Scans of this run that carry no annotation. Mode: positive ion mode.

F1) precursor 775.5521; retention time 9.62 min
[773.0264,2673]
[772.5251,3371]
[772.0179,6518]
[771.5233,1639]
[742.9995,1686]
[738.5100,2278]
[737.5032,4904]
[679.4611,7089]
[622.4221,2861]
[621.4202,5995]
[564.3812,2561]
[563.3783,6459]
[506.3377,2746]
[505.3343,8456]
[503.3162,2494]
[448.2973,2212]
[447.2931,9931]
[390.2561,1836]
[389.2500,8622]
[331.2089,2683]
[313.1971,2484]
[233.1759,3681]
[186.1230,4101]
[175.1325,5580]
[157.1033,4101]
[117.0907,9999]
[115.0751,1836]
[99.0801,2325]

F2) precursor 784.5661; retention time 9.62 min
[738.5015,2496]
[737.5032,4760]
[725.8314,1756]
[725.5009,1659]
[680.4605,2541]
[679.4596,7558]
[622.4208,2065]
[621.4183,8832]
[564.3827,2248]
[563.3759,8266]
[506.3369,2102]
[505.3336,9999]
[503.3208,2121]
[448.2944,2580]
[447.2947,9447]
[389.2506,7939]
[331.2098,2203]
[313.1949,1950]
[244.1663,1800]
[233.1750,2749]
[215.1463,2215]
[186.1239,4040]
[175.1323,4419]
[157.1214,2252]
[157.1046,3012]
[117.0911,4821]
[115.0761,1650]
[99.0807,2102]

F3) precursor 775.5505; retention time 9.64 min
[773.0223,2788]
[772.5202,5742]
[772.0222,9999]
[771.5179,1839]
[738.5139,1351]
[737.5048,2888]
[680.4652,1357]
[679.4611,4409]
[622.4288,1670]
[621.4211,3979]
[564.3800,1676]
[563.3772,4353]
[506.3377,1664]
[505.3343,5248]
[503.3213,1485]
[448.2989,1532]
[447.2924,7548]
[389.2520,6147]
[371.2407,1568]
[331.2088,2705]
[313.1983,2429]
[233.1749,2468]
[186.1224,3037]
[175.1331,4338]
[157.1190,1670]
[157.1044,1781]
[117.0908,4936]
[115.0757,2486]

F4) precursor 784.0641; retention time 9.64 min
[738.5046,1614]
[737.5023,4753]
[725.8359,1322]
[680.4634,1913]
[679.4614,5932]
[622.4226,2322]
[621.4177,5561]
[619.4070,1383]
[564.3802,1913]
[563.3764,7641]
[506.3403,1981]
[505.3359,7426]
[503.3200,2185]
[448.2973,2049]
[447.2918,9999]
[389.2505,6259]
[371.2409,1712]
[331.2088,2651]
[313.1977,2204]
[233.1759,3015]
[215.1464,1875]
[186.1248,5058]
[175.1323,4101]
[157.1215,2170]
[157.1036,2719]
[117.0905,5214]
[115.0756,2098]
[99.0809,1765]

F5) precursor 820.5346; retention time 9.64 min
[788.5494,414]
[788.0463,1776]
[787.5450,5185]
[787.0438,8905]
[786.5424,9999]
[786.0374,548]
[785.5335,559]

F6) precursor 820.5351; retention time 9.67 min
[817.0767,290]
[816.5682,306]
[788.5497,466]
[788.0455,2013]
[787.5454,4829]
[787.0425,8598]
[786.5419,9999]
[786.0370,552]
[785.5343,997]

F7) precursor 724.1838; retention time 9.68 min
[721.9981,5263]
[721.4839,9999]
[720.9512,2182]
[720.4879,2666]
[679.4668,3894]
[583.3936,2417]
[563.3753,3715]
[554.3669,2417]
[525.3552,3991]
[505.3357,3425]
[496.3317,5678]
[467.8131,2224]
[467.3087,6337]
[447.2922,3742]
[438.7894,3327]
[438.2898,4973]
[409.2696,4489]
[389.2487,2500]
[380.2461,2417]
[371.2404,2844]
[351.2234,2472]
[342.2187,2168]

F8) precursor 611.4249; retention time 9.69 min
[611.4252,9999]
[609.7371,68]
[609.5349,76]
[609.4888,98]
[609.4137,133]
[608.5242,108]
[608.3903,78]
[424.3586,66]
[423.3636,258]
[380.2568,62]
[337.1049,182]
[329.2374,80]
[327.2272,303]
[226.9485,141]
[158.9617,120]

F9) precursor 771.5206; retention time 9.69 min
[771.5182,9999]
[769.9318,218]
[769.5226,125]
[769.4369,230]
[769.1943,87]
[768.8516,87]
[749.5121,100]
[749.0182,184]
[748.5162,134]
[745.1831,96]
[737.4980,169]
[726.1726,171]
[725.8328,227]
[725.5031,247]
[679.4595,143]
[621.4224,178]
[563.3745,165]
[505.3360,281]
[447.2898,199]
[445.2780,139]
[389.2520,157]
[362.9283,105]
[331.2101,86]
[233.1751,105]
[226.9516,431]
[175.1317,157]
[117.0906,238]
[87.0440,152]

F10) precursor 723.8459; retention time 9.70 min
[721.9991,4484]
[721.4891,9999]
[720.5378,3989]
[720.4922,5219]
[690.4711,4148]
[679.4627,5097]
[563.3811,3115]
[525.3486,4782]
[505.3381,4187]
[467.8131,4028]
[467.3111,6191]
[447.2911,4682]
[438.7891,6625]
[438.2871,5873]
[409.7669,4523]
[409.2681,5180]
[389.2511,3413]
[380.2522,6645]
[313.1958,3432]

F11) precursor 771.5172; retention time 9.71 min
[771.5176,9999]
[769.9357,161]
[769.5336,134]
[769.4300,225]
[769.1907,86]
[768.8467,74]
[749.5185,104]
[749.0159,147]
[748.5167,156]
[745.5186,80]
[745.1786,73]
[737.5061,90]
[726.1710,118]
[725.8317,247]
[725.5013,182]
[679.4548,135]
[621.4156,118]
[563.3786,72]
[505.3330,128]
[447.2926,164]
[445.2771,66]
[389.2489,178]
[226.9525,339]
[158.9640,107]
[157.1189,84]
[117.0909,114]
[99.0805,90]
[87.0437,69]

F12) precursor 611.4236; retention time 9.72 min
[611.4258,9999]
[609.4838,104]
[609.4160,126]
[608.5397,74]
[608.4921,52]
[608.4010,55]
[337.1041,179]
[327.2302,158]
[226.9521,150]
[200.9507,54]
[158.9663,110]
[90.9763,54]

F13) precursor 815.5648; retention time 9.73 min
[815.5633,9999]
[813.9628,91]
[813.5726,57]
[813.4717,84]
[787.5456,131]
[787.0419,364]
[786.5430,695]
[786.0212,88]
[785.5263,132]
[679.4663,73]
[621.4253,63]
[563.3748,82]
[505.3331,79]
[447.2958,119]
[389.2520,85]
[233.1752,56]
[226.9519,58]
[215.1459,59]
[186.1223,89]
[117.0909,64]

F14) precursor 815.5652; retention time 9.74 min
[815.5631,9999]
[787.0450,81]
[786.5403,151]
[737.4996,51]
[621.4211,60]
[563.3760,65]
[505.3367,57]
[447.2945,70]
[389.2516,51]
[186.1236,58]
[175.1330,55]

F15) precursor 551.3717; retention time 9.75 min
[551.3719,9999]
[549.5242,409]
[549.4902,627]
[549.3594,134]
[548.5197,814]
[548.4767,219]
[548.3734,163]
[447.2976,121]
[338.1039,127]
[337.0995,157]
[262.8708,118]
[240.9157,187]
[226.9511,134]
[90.9771,211]

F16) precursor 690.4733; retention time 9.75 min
[690.4722,9999]
[688.5676,244]
[688.4484,160]
[688.1058,130]
[687.5419,343]
[687.4685,218]
[669.4460,133]
[619.4255,116]
[420.8861,148]
[226.9492,485]
[216.9216,459]
[158.9658,182]

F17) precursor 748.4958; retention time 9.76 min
[748.4993,493]
[746.5122,459]
[746.1858,1738]
[746.0206,220]
[745.8473,2917]
[745.5158,4509]
[745.3955,215]
[745.2780,210]
[745.1823,8964]
[745.0243,203]
[744.8481,5786]
[727.1693,567]
[726.8377,1643]
[726.5019,3235]
[726.1710,5419]
[726.0668,203]
[725.8312,9999]
[725.6771,215]
[725.4986,7489]
[725.4146,270]
[679.6025,392]
[678.6085,452]
[226.9500,519]

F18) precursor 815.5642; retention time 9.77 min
[815.5641,9999]
[737.5036,52]
[679.4586,51]
[621.4213,57]
[563.3772,73]
[505.3351,69]
[447.2920,67]
[389.2523,60]
[117.0904,53]

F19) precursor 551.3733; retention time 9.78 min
[551.3727,9999]
[549.5226,274]
[549.4897,256]
[549.4061,55]
[549.2957,55]
[548.5156,308]
[548.4380,56]
[505.3352,105]
[447.2942,60]
[389.2517,78]
[338.1062,102]
[337.1048,97]
[158.9623,62]

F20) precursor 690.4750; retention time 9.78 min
[690.4734,9999]
[688.6260,160]
[687.5423,325]
[669.1169,142]
[362.9218,124]
[226.9512,531]
[216.9220,518]
[158.9638,191]
[157.1232,170]
[117.0925,134]
[90.9765,124]

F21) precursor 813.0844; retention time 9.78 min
[795.5425,5312]
[738.4990,2243]
[737.5042,5922]
[680.4667,3801]
[679.4630,7167]
[622.4216,2534]
[621.4164,8656]
[564.3769,3042]
[563.3729,8568]
[506.3448,2102]
[505.3351,9999]
[448.2977,2052]
[447.2954,9667]
[389.2496,6879]
[337.1052,2873]
[331.2110,2837]
[313.2019,2676]
[233.1754,3120]
[215.1462,2639]
[186.1239,5073]
[175.1329,7446]
[157.1024,3574]
[117.0904,7216]

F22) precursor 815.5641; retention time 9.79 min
[815.5642,9999]
[737.5038,50]
[679.4630,53]
[621.4188,61]
[563.3757,66]
[505.3373,75]
[447.2942,64]
[389.2499,51]

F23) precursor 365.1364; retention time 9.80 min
[365.1380,9999]
[300.8854,546]
[226.9511,1952]
[158.9645,5258]
[105.0350,696]
[90.9767,5439]

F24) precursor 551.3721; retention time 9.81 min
[551.3727,9999]
[549.8721,66]
[549.5312,99]
[549.4870,82]
[548.5152,188]
[447.2964,112]
[389.2467,74]
[338.1061,55]

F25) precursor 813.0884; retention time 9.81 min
[796.5543,1957]
[795.5458,4421]
[738.5092,2661]
[737.5055,7074]
[680.4698,3047]
[679.4630,9413]
[622.4196,3066]
[621.4198,9989]
[564.3818,3081]
[563.3762,9730]
[506.3379,2844]
[505.3356,8998]
[448.2966,2695]
[447.2935,9999]
[389.2512,6537]
[371.2381,1769]
[337.1059,2195]
[331.2108,2546]
[313.1985,1987]
[233.1742,3589]
[215.1441,3740]
[186.1243,4697]
[175.1322,6030]
[157.1218,3603]
[157.1040,4777]
[117.0919,6298]
[115.0746,2324]
[99.0803,2442]

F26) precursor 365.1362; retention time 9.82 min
[365.1364,9999]
[243.1027,863]
[226.9521,2053]
[158.9645,4628]
[90.9778,5952]

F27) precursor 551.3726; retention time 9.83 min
[551.3719,9999]
[549.5217,132]
[549.4905,95]
[548.5204,171]
[505.3374,75]
[447.2902,58]
[389.2452,53]

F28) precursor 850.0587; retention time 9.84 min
[817.5714,459]
[817.0691,1859]
[816.5663,3891]
[816.0657,7758]
[815.5647,9999]
[815.0568,452]
[814.5591,403]

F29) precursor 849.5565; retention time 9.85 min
[817.5670,533]
[817.0690,2252]
[816.5663,4746]
[816.0654,9027]
[815.5640,9999]
[815.0578,553]
[814.5592,585]

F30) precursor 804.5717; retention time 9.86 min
[802.5458,846]
[802.0457,2749]
[801.5444,6713]
[801.0431,9999]
[800.5400,3220]
[795.5452,660]
[738.5096,518]
[737.5040,822]
[679.4609,1180]
[622.4239,413]
[621.4191,1251]
[564.3829,443]
[563.3769,1311]
[505.3348,1389]
[448.2955,520]
[447.2924,1627]
[390.2567,415]
[389.2538,1267]
[331.2085,461]
[313.1995,564]
[233.1735,495]
[226.9511,494]
[186.1239,771]
[175.1331,1125]
[157.1221,564]
[157.1047,422]
[117.0914,1327]
[99.0811,495]

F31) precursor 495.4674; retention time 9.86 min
[495.4681,9999]
[493.4607,1872]
[493.4083,138]
[492.4568,2556]
[492.3745,205]
[382.8401,123]
[261.1070,127]
[226.9506,1124]
[158.9640,1501]
[90.9770,730]

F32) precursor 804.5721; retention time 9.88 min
[802.5433,732]
[802.0468,2425]
[801.5432,6552]
[801.0417,9999]
[800.5402,2961]
[795.5408,214]
[737.4995,291]
[680.4648,215]
[679.4617,449]
[622.4208,205]
[621.4158,613]
[564.3786,205]
[563.3757,514]
[506.3394,250]
[505.3338,556]
[448.2964,282]
[447.2924,793]
[389.2519,671]
[313.1981,221]
[233.1749,243]
[175.1324,308]
[157.1034,463]
[117.0906,505]
[115.0752,215]

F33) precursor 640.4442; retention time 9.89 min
[640.4469,9999]
[638.7487,106]
[638.5348,347]
[638.4436,206]
[637.9357,183]
[637.8472,105]
[637.5309,998]
[637.4366,227]
[637.3578,210]
[430.8471,110]
[390.8623,123]
[337.1075,212]
[331.2587,80]
[330.2530,273]
[326.2128,91]
[325.1982,257]
[322.8585,78]
[226.9531,119]
[216.9202,77]
[174.1552,79]
[158.9649,128]

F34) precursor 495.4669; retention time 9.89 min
[495.4677,9999]
[493.4618,1310]
[492.4562,2051]
[242.8524,103]
[226.9516,886]
[158.9640,1076]
[90.9772,569]

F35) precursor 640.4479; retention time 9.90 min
[640.4469,9999]
[638.5360,359]
[638.4534,110]
[637.9321,111]
[637.8619,73]
[637.5267,557]
[637.4371,129]
[480.8152,58]
[458.8409,76]
[430.8494,77]
[390.8548,118]
[337.1054,233]
[331.2527,78]
[330.2511,215]
[325.1976,203]
[322.8625,70]
[240.9167,59]
[226.9524,99]
[173.1525,90]
[158.9647,67]
[117.0912,55]
[115.1128,60]

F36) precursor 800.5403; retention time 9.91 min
[800.5396,9999]
[798.5897,63]
[798.5518,62]
[797.5397,55]
[796.5527,96]
[795.5405,103]
[778.0359,121]
[777.5398,120]
[737.4978,86]
[680.4641,74]
[679.4622,165]
[621.4211,167]
[564.3762,64]
[563.3763,149]
[505.3354,167]
[447.2938,195]
[389.2520,151]
[371.2375,57]
[233.1771,71]
[226.9503,143]
[186.1244,79]
[175.1360,91]
[157.1210,72]
[117.0914,204]
[115.0748,74]
[99.0794,60]
[87.0448,83]
[81.0311,66]

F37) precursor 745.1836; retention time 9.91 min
[745.1812,9999]
[743.5790,200]
[742.8063,106]
[742.5840,159]
[742.5034,194]
[742.0035,120]
[741.5879,324]
[741.4821,196]
[726.8269,302]
[726.4968,643]
[726.1674,899]
[725.8337,2912]
[725.4992,2673]
[679.6094,105]
[679.4560,128]
[641.4522,104]
[583.3961,132]
[505.3369,104]
[496.3281,106]
[467.8121,159]
[467.3049,194]
[447.2908,183]
[438.2895,114]
[380.2386,160]
[265.9608,164]
[247.8284,103]
[226.9502,416]
[158.9648,98]

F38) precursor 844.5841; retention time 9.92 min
[844.5848,9999]
[841.5840,97]
[817.0751,142]
[816.5618,710]
[816.0654,2400]
[815.9435,81]
[815.5637,3635]
[815.0520,215]
[814.5588,312]
[563.3768,113]
[447.2951,81]
[226.9523,96]
[157.1244,77]

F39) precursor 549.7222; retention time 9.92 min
[547.5604,818]
[547.5029,3942]
[547.3793,3562]
[546.5055,3833]
[546.4112,778]
[338.1087,3193]
[337.1040,9999]
[331.2137,788]
[240.9157,1606]
[233.0763,1297]
[226.9520,1078]
[218.9262,759]
[216.9221,1507]
[158.9622,1407]
[142.9385,2325]

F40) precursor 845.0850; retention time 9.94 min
[845.0864,9999]
[843.5760,498]
[817.0712,82]
[816.5641,350]
[816.0655,875]
[815.5632,1137]
[814.5573,116]
[621.4213,72]
[563.3804,65]
[117.0912,70]

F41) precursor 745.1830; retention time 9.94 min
[745.1825,9999]
[743.5772,153]
[743.5012,144]
[742.5859,276]
[742.4973,212]
[741.5867,271]
[741.4929,103]
[726.8416,179]
[726.5061,367]
[726.1689,777]
[725.8333,1478]
[725.4999,1454]
[679.4590,153]
[678.6074,141]
[621.4201,123]
[554.3702,145]
[525.3494,144]
[496.3332,241]
[467.3083,114]
[447.2897,133]
[438.2878,141]
[409.2656,148]
[380.7491,116]
[265.9660,164]
[262.2529,194]
[226.9528,242]
[186.1251,191]
[158.9621,110]

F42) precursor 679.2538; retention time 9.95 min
[677.5724,563]
[677.4749,710]
[676.9667,619]
[676.6021,878]
[676.5217,286]
[676.4564,570]
[367.1397,344]
[366.1389,1929]
[365.1362,9999]
[339.1129,246]
[338.1088,802]
[337.1053,5351]
[243.0955,221]
[226.9510,447]
[158.9642,295]

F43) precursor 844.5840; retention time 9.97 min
[844.5848,9999]
[816.0654,62]
[815.5652,99]
[737.5015,63]
[679.4599,75]
[621.4200,66]
[563.3785,82]
[505.3370,68]
[447.2920,66]
[389.2513,61]
[186.1237,62]
[117.0905,67]

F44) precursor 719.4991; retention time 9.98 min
[719.4946,9999]
[717.4960,317]
[716.6418,185]
[679.4568,231]
[583.3970,202]
[563.3713,171]
[554.3743,188]
[525.8516,188]
[525.3538,311]
[505.3426,216]
[496.8313,317]
[496.3288,269]
[490.8133,174]
[467.3155,360]
[466.8594,236]
[447.2892,186]
[438.2906,239]
[429.2835,237]
[409.2663,583]
[389.2477,234]
[380.2461,319]
[371.2432,171]
[330.8893,319]
[313.1967,211]
[226.9517,339]
[186.1232,269]
[158.9658,223]
[157.1065,226]

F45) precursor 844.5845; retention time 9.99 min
[844.5850,9999]
[737.5026,57]
[679.4595,82]
[621.4159,79]
[563.3763,76]
[505.3354,81]
[447.2918,90]
[389.2497,56]
[175.1316,51]
[117.0907,61]

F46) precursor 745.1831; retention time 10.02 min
[745.1810,9999]
[743.5040,92]
[742.5922,83]
[742.5056,117]
[741.8292,113]
[741.5731,78]
[741.4941,163]
[737.5001,78]
[726.4976,93]
[726.1701,328]
[725.8359,441]
[725.4992,435]
[679.4586,79]
[525.3446,132]
[496.8295,82]
[496.3316,119]
[467.8123,141]
[467.3036,83]
[447.2955,84]
[438.7902,88]
[438.2894,107]
[409.2642,118]
[389.2465,83]
[371.2426,78]
[265.9613,184]
[262.2550,227]
[226.9507,156]
[99.0794,74]

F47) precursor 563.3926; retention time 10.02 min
[561.5126,1518]
[561.3994,2827]
[561.0396,1395]
[560.5123,2802]
[525.3593,1272]
[505.3369,1039]
[496.8344,1905]
[496.3285,1586]
[467.8089,1628]
[467.3095,2722]
[448.2906,1045]
[447.2922,4074]
[438.7881,1278]
[438.2910,3357]
[409.2652,2015]
[389.2510,5019]
[380.7478,1531]
[380.2465,2544]
[371.2407,1272]
[351.2235,1137]
[331.2107,1678]
[313.2009,1494]
[226.9514,9999]
[175.1338,1254]
[158.9626,7133]
[157.1032,1100]
[117.0914,2771]
[90.9762,1960]

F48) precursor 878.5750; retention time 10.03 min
[846.5894,533]
[846.0870,2198]
[845.5873,5703]
[845.0861,9999]
[844.5834,9970]
[844.0789,467]
[843.5765,529]

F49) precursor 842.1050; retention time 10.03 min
[839.5713,3217]
[796.5505,2719]
[795.5471,6318]
[738.5040,3986]
[737.4996,7543]
[680.4612,3174]
[679.4612,8837]
[622.4180,2917]
[621.4196,9999]
[564.3808,2834]
[563.3757,8808]
[505.3331,9555]
[448.2986,3208]
[447.2933,9911]
[389.2517,8246]
[331.2087,2109]
[244.1664,2636]
[233.1739,3130]
[226.9514,3879]
[215.1443,2942]
[186.1243,5825]
[175.1322,4218]
[157.1229,3547]
[157.1030,3518]
[117.0905,5454]
[115.0749,2307]
[99.0809,2588]

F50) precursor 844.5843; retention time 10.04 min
[844.5843,9999]
[679.4622,53]
[621.4197,61]
[563.3754,63]
[505.3353,64]
[447.2923,56]

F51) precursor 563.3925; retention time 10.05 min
[561.5273,2103]
[561.3818,4160]
[561.0302,2597]
[560.7054,2893]
[560.5214,2423]
[505.3319,2778]
[496.3349,1465]
[487.3279,1808]
[467.3105,3491]
[447.2922,5834]
[438.2880,3635]
[429.2804,1422]
[409.2682,3828]
[390.2502,2152]
[389.2508,5497]
[380.7487,1795]
[380.2465,3381]
[371.2390,2477]
[351.2236,3381]
[331.2084,1658]
[322.2053,1543]
[313.1987,1808]
[226.9504,9999]
[175.1318,1887]
[158.9643,6703]
[157.1034,2398]
[117.0901,2080]
[90.9771,2152]

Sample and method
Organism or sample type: Homo sapiens
MS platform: impact
Run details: material: Urine; method: C18 RP-UHPLC, positive mode, Bruker Maxis Impact
Project: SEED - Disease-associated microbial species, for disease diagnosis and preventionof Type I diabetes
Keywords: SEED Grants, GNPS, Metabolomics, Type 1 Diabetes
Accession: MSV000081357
